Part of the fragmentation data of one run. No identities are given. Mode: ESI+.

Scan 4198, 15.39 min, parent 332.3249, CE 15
91.052 25
92.057 2
240.264 60
241.267 11
242.271 2
332.325 100

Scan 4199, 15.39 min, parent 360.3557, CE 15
91.051 9
91.054 12
92.056 5
92.060 1
93.057 3
126.090 3
135.007 1
137.091 2
165.114 3
181.083 1
215.033 1
219.073 1
223.956 1
224.838 1
257.326 2
264.806 1
268.289 14
268.295 43
269.296 4
269.302 2
302.891 2
316.041 1
326.962 1
328.953 3
328.964 3
342.797 2
346.166 2
360.356 100

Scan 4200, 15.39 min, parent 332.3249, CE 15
58.064 1
65.038 1
91.053 24
92.056 3
106.032 2
240.265 50
241.267 9
259.155 1
332.325 100

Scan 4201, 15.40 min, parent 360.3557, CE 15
58.064 1
91.053 22
92.055 1
117.069 1
134.094 2
135.078 4
163.072 1
178.083 2
180.067 1
181.083 2
187.043 1
193.058 30
196.042 1
212.101 2
213.065 2
228.990 2
229.168 1
240.121 2
256.063 1
259.058 1
267.948 2
268.294 52
269.300 10
288.125 1
291.965 1
323.997 1
355.020 1
360.354 100

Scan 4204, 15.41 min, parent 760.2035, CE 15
73.046 18
147.062 19
148.064 11
207.030 12
208.028 9
221.076 14
221.081 18
266.992 21
281.045 100
282.044 44
282.050 24
283.043 46
284.043 15
326.963 10
327.962 23
341.012 41
342.009 15
342.017 13
343.015 12
344.010 10
356.064 16
357.061 10
415.025 10
416.029 11
417.024 8
503.102 9
505.096 20
760.205 35

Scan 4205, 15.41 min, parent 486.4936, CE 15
173.021 5
198.096 6
198.216 7
212.235 18
213.074 11
226.249 6
234.121 6
234.141 6
240.037 5
240.264 39
244.102 6
244.825 12
253.082 7
260.125 10
289.123 9
322.333 5
329.176 11
330.310 22
366.107 5
383.849 7
394.431 77
397.784 7
406.939 8
417.215 7
429.136 5
432.178 13
486.490 34
486.498 100

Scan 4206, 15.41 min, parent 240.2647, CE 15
105.067 25
106.065 47
145.072 38
162.985 52
163.072 39
165.047 29
168.101 36
181.103 31
182.951 52
188.101 31
212.965 58
214.085 43
226.924 43
240.268 100

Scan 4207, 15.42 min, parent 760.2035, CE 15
147.063 23
149.043 13
207.029 49
208.027 13
221.080 41
266.992 22
281.046 84
282.047 100
283.044 59
326.958 14
333.220 17
341.012 44
342.014 32
343.010 22
343.018 17
355.056 13
355.065 14
356.060 13
356.069 15
357.063 15
416.026 13
429.083 18
430.081 29
431.079 12
503.095 19
504.096 22
505.092 16
760.209 65

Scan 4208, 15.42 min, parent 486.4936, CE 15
117.069 5
118.062 5
166.072 10
185.890 9
210.130 6
212.233 11
213.236 5
239.756 7
240.265 18
277.145 9
285.121 14
314.128 5
324.237 31
331.125 5
338.926 5
366.144 7
377.086 6
394.435 87
400.977 10
414.742 6
429.214 5
437.995 6
456.789 9
471.157 5
471.176 5
478.451 5
486.491 100
486.500 30

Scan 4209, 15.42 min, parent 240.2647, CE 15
67.053 60
106.063 56
122.954 42
138.088 37
140.939 85
143.059 48
176.957 100
178.081 38
179.079 31
181.027 42
181.969 31
182.957 33
186.114 71
195.067 38
197.078 63
199.056 48
203.137 98
205.879 31
206.078 69
207.074 63
222.199 44
240.264 67

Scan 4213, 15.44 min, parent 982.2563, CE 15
147.065 15
207.030 36
221.080 49
222.081 16
223.077 14
266.993 16
281.045 100
282.047 41
283.048 14
326.976 10
341.010 36
342.007 24
342.015 24
343.006 22
343.013 17
355.062 71
356.062 30
357.062 25
416.028 13
429.079 57
430.082 20
431.079 24
503.101 10
504.097 20
505.099 18
980.251 11
982.254 83
982.271 30

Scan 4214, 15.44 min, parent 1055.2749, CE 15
207.030 41
208.027 33
221.069 13
221.081 74
281.046 88
282.045 48
283.046 17
324.978 17
326.960 15
341.006 32
341.014 42
342.011 14
355.063 100
356.063 68
357.059 21
357.067 23
400.980 14
415.028 14
429.079 67
430.076 15
430.084 13
431.082 21
503.097 39
504.098 12
505.102 11
768.075 15
878.745 13
1055.279 68

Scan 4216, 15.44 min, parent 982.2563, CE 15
147.064 31
207.028 27
208.031 18
221.079 65
222.081 10
266.994 15
281.045 75
281.051 31
282.044 37
282.055 11
283.042 31
283.049 10
326.963 10
341.012 71
342.011 38
343.003 12
343.009 16
355.062 100
356.062 35
357.062 38
415.028 14
429.082 35
430.080 33
431.075 17
503.100 16
504.097 13
505.097 14
982.252 89

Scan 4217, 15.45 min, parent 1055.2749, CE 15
147.062 22
149.041 17
207.029 26
221.081 81
223.081 11
266.995 24
281.045 88
282.042 10
282.050 25
283.039 10
295.098 9
324.985 12
326.961 11
341.012 33
343.010 14
355.064 100
356.064 39
357.063 38
358.061 21
415.026 33
416.024 10
416.030 19
429.079 49
430.080 32
431.070 13
431.081 14
1038.229 11
1055.268 58

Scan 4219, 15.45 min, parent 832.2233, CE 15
73.046 7
147.063 13
207.030 16
221.080 34
222.078 3
222.083 4
266.994 30
267.993 4
281.046 62
282.046 15
283.043 10
326.960 6
341.012 24
342.008 6
342.014 3
343.009 4
355.063 100
356.063 36
357.059 20
358.060 3
400.975 6
400.981 3
415.029 10
416.025 3
429.080 10
430.082 3
503.097 7
832.225 35

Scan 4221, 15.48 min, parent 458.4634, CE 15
109.099 3
128.057 6
133.101 4
145.068 4
146.021 3
147.114 5
167.077 7
199.097 3
202.122 3
208.203 5
212.234 21
213.231 5
231.092 6
247.033 3
254.037 4
256.042 4
274.945 3
307.120 3
307.132 8
326.903 5
341.019 5
366.399 37
366.409 22
367.035 3
367.404 10
373.052 5
399.150 4
458.464 100

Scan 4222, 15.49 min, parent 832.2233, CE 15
73.046 5
147.063 14
207.028 14
221.080 40
222.076 5
222.084 4
223.078 6
266.994 20
267.995 4
281.045 55
282.047 12
283.044 6
326.963 7
341.012 18
342.011 6
343.007 6
355.064 100
356.065 29
357.059 16
400.977 6
401.978 4
402.968 4
415.028 14
416.029 4
429.076 6
430.083 3
504.098 5
832.227 30

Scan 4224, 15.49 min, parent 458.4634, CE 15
58.061 7
91.053 11
129.100 3
154.084 3
157.096 5
158.071 5
191.100 9
196.074 4
212.238 15
218.021 5
233.108 4
241.129 3
250.007 3
258.064 5
276.168 3
291.096 3
302.078 4
307.121 4
314.926 3
340.142 3
366.400 50
366.408 21
367.407 23
367.890 3
368.411 6
374.108 3
414.077 3
458.462 100

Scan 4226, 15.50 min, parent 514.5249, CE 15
58.063 2
91.053 2
101.973 1
152.068 1
154.842 1
161.890 1
185.909 2
226.250 3
240.263 24
241.264 5
254.280 3
260.797 1
268.288 1
268.297 2
269.295 1
278.115 2
280.926 2
297.116 1
334.746 2
384.742 1
393.454 2
416.868 4
422.463 54
423.464 21
423.697 1
425.476 2
500.228 1
514.524 100

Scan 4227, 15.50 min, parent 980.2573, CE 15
73.045 7
147.063 16
148.063 6
207.026 19
207.032 12
208.029 6
221.080 53
222.082 6
266.991 17
281.044 100
282.046 27
283.045 11
326.963 5
341.012 61
342.012 22
355.062 62
356.063 16
357.063 9
400.978 6
415.028 13
417.032 6
429.079 43
429.089 12
430.081 20
431.078 12
503.097 25
504.099 12
980.258 54

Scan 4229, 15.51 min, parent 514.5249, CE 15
135.076 1
192.177 1
212.235 1
215.123 1
226.249 4
240.264 34
240.898 2
241.268 11
242.270 1
251.178 2
254.096 1
254.277 1
287.132 2
332.130 1
343.107 2
347.150 2
361.122 2
367.082 1
367.198 2
381.369 1
418.076 2
422.464 48
423.461 4
423.469 13
424.470 3
447.442 1
496.317 1
514.524 100

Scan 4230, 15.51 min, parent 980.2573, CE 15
73.046 9
147.064 23
207.024 5
207.030 18
221.079 61
222.084 8
266.994 23
281.046 100
282.047 32
283.044 11
295.094 6
341.011 57
342.010 23
343.010 7
355.062 67
356.065 23
357.061 7
400.977 6
415.026 8
415.035 7
429.080 56
430.079 18
430.087 6
431.077 12
503.097 25
504.097 14
505.096 5
980.259 49

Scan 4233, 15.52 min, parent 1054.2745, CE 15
73.046 9
147.062 14
207.029 24
221.080 66
222.078 24
266.993 19
268.992 6
281.045 97
282.047 21
283.043 11
341.011 56
355.062 100
356.061 30
356.069 8
400.975 7
415.032 7
429.079 38
430.079 16
499.718 6
503.095 20
504.102 8
907.226 7
907.245 10
980.254 20
981.251 8
982.254 13
1054.265 25
1054.286 36

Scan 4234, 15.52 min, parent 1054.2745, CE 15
147.063 12
207.029 31
208.028 6
221.079 55
222.083 20
266.996 21
267.993 6
281.046 80
282.049 25
283.041 6
295.096 6
326.962 5
327.961 5
341.011 49
342.012 13
355.062 100
356.063 27
357.058 8
400.975 6
415.029 12
416.025 6
429.078 47
430.079 13
431.077 7
503.093 14
503.104 6
504.091 7
1054.270 49

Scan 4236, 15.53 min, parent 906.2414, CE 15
73.046 10
147.063 16
207.029 33
208.029 8
221.081 64
222.081 6
223.075 8
266.994 33
267.991 7
268.994 6
281.045 62
282.049 13
283.043 11
326.962 7
341.011 96
342.012 26
343.008 8
355.063 100
356.064 33
357.061 21
400.977 17
415.032 8
429.080 92
430.080 42
431.078 30
489.051 5
503.097 9
906.238 63

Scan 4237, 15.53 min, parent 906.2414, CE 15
73.045 9
147.063 16
207.029 29
221.080 63
222.079 12
225.038 6
266.994 23
267.993 4
281.045 60
282.047 21
283.041 7
283.050 4
295.097 7
326.959 12
341.010 94
342.010 23
343.007 15
355.062 100
356.064 33
357.059 17
358.062 5
400.976 11
415.026 8
416.030 7
429.079 88
430.081 37
431.078 30
906.239 57

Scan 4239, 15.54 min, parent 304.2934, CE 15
50.057 2
65.038 2
73.015 1
86.086 2
91.054 38
92.056 8
113.093 2
141.107 2
144.903 4
152.066 2
159.026 4
162.910 4
183.911 2
206.986 2
212.233 61
212.766 3
213.237 5
213.241 3
241.080 2
250.253 3
261.790 1
264.948 2
266.994 3
268.062 2
270.104 2
277.131 2
298.061 2
304.294 100

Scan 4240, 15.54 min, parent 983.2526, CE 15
73.046 10
147.064 23
207.028 22
209.024 13
221.080 35
222.081 24
223.079 16
266.994 11
281.045 100
282.046 43
283.042 58
341.011 69
342.011 24
343.007 24
355.062 43
355.071 10
356.062 18
356.068 13
357.059 40
358.060 10
400.975 12
429.079 17
430.078 22
431.078 46
432.077 21
503.091 13
505.101 31
983.255 84

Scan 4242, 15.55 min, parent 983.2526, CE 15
147.063 14
207.029 13
209.025 12
221.081 67
222.081 20
266.994 25
281.046 100
282.045 49
283.044 47
341.012 73
342.009 31
342.020 12
343.007 31
355.061 42
356.061 25
357.063 30
400.971 10
415.028 24
417.028 11
418.027 10
429.080 31
430.082 29
431.079 39
432.082 19
503.091 11
504.098 22
505.090 18
983.253 80

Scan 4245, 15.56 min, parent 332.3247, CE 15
58.065 2
91.053 26
240.264 49
241.268 8
242.275 2
332.325 100

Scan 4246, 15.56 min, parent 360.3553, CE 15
81.069 2
91.053 26
92.056 1
121.102 2
156.009 3
178.082 3
185.133 2
205.094 2
207.080 2
216.170 1
221.983 2
235.156 6
268.296 68
269.292 3
269.300 10
291.114 2
302.139 3
323.022 2
325.981 3
327.073 3
329.058 1
339.211 2
342.043 2
343.010 2
345.901 2
360.355 100

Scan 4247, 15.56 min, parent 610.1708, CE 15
73.046 22
134.096 19
147.063 41
207.026 25
221.078 23
266.995 100
267.994 13
268.987 11
268.993 20
281.046 33
292.919 14
326.948 20
326.962 31
355.059 70
355.068 53
356.057 21
356.067 66
357.059 21
400.980 42
415.020 17
427.850 17
442.111 24
473.313 11
510.093 11
516.186 26
520.574 44
529.875 28
610.168 45

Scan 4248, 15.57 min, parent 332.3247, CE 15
91.053 23
240.264 53
241.268 9
319.300 1
332.324 100

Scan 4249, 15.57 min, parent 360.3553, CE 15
79.053 1
91.053 20
109.099 2
122.060 2
122.098 3
130.980 2
134.094 2
134.104 2
135.078 2
150.090 3
153.090 1
178.086 2
196.114 1
205.858 1
223.092 1
256.933 2
268.294 47
269.300 12
293.683 1
301.721 2
302.888 4
319.235 1
326.953 2
328.956 2
328.964 3
346.239 1
347.188 3
360.355 100

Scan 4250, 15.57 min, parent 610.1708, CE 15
73.046 9
133.075 12
147.063 14
221.081 34
240.025 8
265.019 22
266.994 61
267.994 20
268.991 14
281.048 51
283.044 19
286.011 20
326.958 39
326.969 9
354.865 11
355.062 100
356.067 9
357.056 13
357.066 8
359.189 8
400.980 16
402.979 13
416.429 15
456.331 14
520.938 8
527.881 10
556.122 11
610.165 15

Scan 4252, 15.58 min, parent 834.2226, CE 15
73.045 7
147.061 9
147.066 7
207.027 11
208.032 9
221.080 46
222.083 10
223.079 18
266.996 21
267.996 16
268.994 9
281.046 100
282.046 31
283.042 20
283.048 9
326.955 9
341.010 39
342.011 8
355.063 71
356.064 87
357.061 54
358.064 19
417.028 12
429.078 10
430.075 8
430.085 7
431.073 13
834.222 63

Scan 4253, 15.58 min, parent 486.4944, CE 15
72.078 7
126.051 8
132.084 8
134.060 13
187.110 8
201.124 10
227.198 9
233.062 9
240.262 42
242.108 11
242.113 7
243.097 7
253.070 11
257.111 7
260.118 10
277.145 8
305.144 8
332.105 9
366.329 7
384.949 16
394.428 53
394.435 25
395.434 9
428.278 8
429.108 11
447.911 7
486.491 100
486.500 88

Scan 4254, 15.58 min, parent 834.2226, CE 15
73.046 19
147.063 32
207.030 7
209.028 10
221.082 37
222.080 28
223.080 15
223.088 9
266.994 36
267.995 17
268.992 18
281.047 66
282.045 28
283.045 31
341.011 29
342.014 8
343.010 10
355.063 100
356.064 61
357.061 56
358.061 21
359.064 6
415.028 10
416.029 13
417.024 7
429.081 12
834.218 76
834.234 17

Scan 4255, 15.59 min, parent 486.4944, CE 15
91.053 5
147.008 4
152.071 4
198.222 10
201.085 4
212.232 8
212.238 7
217.081 6
226.249 4
240.263 23
241.130 5
241.262 7
260.126 10
272.746 6
286.118 5
292.054 5
305.143 6
334.122 5
381.766 11
393.097 5
394.433 54
395.434 26
396.444 4
445.155 7
450.888 5
462.381 8
468.159 4
486.495 100

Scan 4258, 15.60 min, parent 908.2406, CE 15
73.046 15
147.064 22
207.029 41
208.030 8
221.081 68
222.080 26
223.078 9
266.995 30
267.995 10
268.993 13
281.045 55
282.047 27
283.044 25
341.013 58
342.012 61
343.008 25
355.063 100
356.064 45
357.060 39
401.978 10
415.025 7
417.022 7
429.075 32
429.083 55
430.081 49
431.079 44
432.079 17
908.242 71

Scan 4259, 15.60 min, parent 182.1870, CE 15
154.084 100
168.041 26
182.184 19

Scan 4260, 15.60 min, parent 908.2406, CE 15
147.062 38
207.028 45
209.027 13
221.081 91
222.081 29
223.078 19
266.992 13
266.996 25
267.997 14
281.046 79
282.041 13
282.049 26
283.046 17
341.011 97
342.013 60
343.007 43
355.062 89
356.064 89
357.061 40
400.978 12
401.976 14
415.028 12
416.032 14
429.080 86
430.080 73
431.079 52
432.078 13
908.244 100

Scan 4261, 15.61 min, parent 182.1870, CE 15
106.064 44
111.078 51
122.091 30
137.005 68
138.059 100

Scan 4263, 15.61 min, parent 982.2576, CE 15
73.046 11
147.062 20
207.028 29
221.080 47
222.082 16
223.079 10
266.993 23
281.045 100
282.047 50
283.042 31
326.959 8
341.011 66
342.012 33
343.009 26
355.062 57
356.064 39
357.061 27
400.978 10
415.028 17
429.079 45
430.079 47
431.072 12
431.083 14
503.099 20
504.094 17
505.089 10
980.250 14
982.258 82

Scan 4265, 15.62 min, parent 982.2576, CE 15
73.047 9
147.063 21
207.029 25
208.027 8
221.080 49
222.080 15
266.994 19
267.993 8
281.046 100
282.046 45
283.036 6
283.043 24
324.980 6
341.010 52
342.012 31
343.010 22
355.063 47
356.064 21
357.064 11
415.026 10
416.030 9
429.081 41
430.080 26
431.078 23
503.097 16
504.097 23
505.092 14
982.255 69

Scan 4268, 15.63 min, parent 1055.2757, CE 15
147.064 20
207.030 22
221.081 67
222.082 13
266.996 9
281.046 91
282.046 19
283.045 12
341.012 35
342.008 7
342.015 10
355.063 100
356.063 41
357.058 18
400.976 9
415.029 14
416.029 8
429.080 32
430.080 17
431.079 11
503.096 14
504.101 9
906.243 10
908.240 7
980.254 21
981.258 11
982.254 12
1055.277 50

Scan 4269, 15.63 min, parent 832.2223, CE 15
73.046 6
147.063 15
149.039 4
207.027 17
221.080 40
222.082 10
266.994 22
281.046 69
282.047 23
283.044 17
299.055 4
326.958 6
341.013 27
342.013 4
355.063 100
356.064 38
357.057 12
357.066 10
400.974 5
400.982 4
415.027 8
415.035 11
416.027 4
417.032 5
429.080 11
503.098 10
753.010 6
832.224 41

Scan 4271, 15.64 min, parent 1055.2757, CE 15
73.045 6
147.063 15
207.028 20
208.028 6
221.081 42
222.081 15
223.075 5
266.994 19
281.046 75
282.047 14
283.041 12
295.098 7
341.011 41
342.014 11
343.009 7
355.063 100
356.065 37
357.051 5
357.062 14
400.975 8
415.028 12
416.034 5
429.081 33
430.082 14
431.080 7
503.100 12
505.098 6
1055.276 50

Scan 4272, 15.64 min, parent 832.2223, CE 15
73.047 10
147.064 10
207.029 19
221.081 46
222.082 12
266.993 18
267.996 5
281.045 72
282.047 16
326.958 6
341.010 24
342.013 5
343.008 7
355.063 100
356.061 20
356.070 9
357.059 16
357.068 5
358.058 5
400.973 4
400.985 6
415.029 12
416.023 6
429.081 9
430.082 8
431.079 4
503.100 8
832.223 26

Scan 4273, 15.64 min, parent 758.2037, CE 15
73.044 7
147.063 22
148.064 7
207.024 7
207.030 16
221.076 13
221.081 20
222.082 7
266.994 22
281.045 100
282.047 30
283.039 6
326.959 14
341.011 38
342.007 10
342.014 10
343.008 9
355.063 31
356.061 11
415.026 21
416.029 8
429.082 21
430.075 6
431.070 6
503.098 17
504.095 7
505.106 8
758.202 29

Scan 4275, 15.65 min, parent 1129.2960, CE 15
126.098 12
147.064 24
207.027 15
221.080 48
222.083 11
281.044 57
282.049 10
295.097 9
341.011 44
342.010 13
355.064 100
356.064 29
357.060 9
429.079 68
430.079 39
431.079 12
503.095 10
980.256 23
981.260 13
981.277 9
982.250 15
982.272 11
984.254 9
1054.259 13
1055.268 10
1056.276 13
1057.261 11
1129.296 75

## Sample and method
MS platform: Waters SYNAPT G2-S
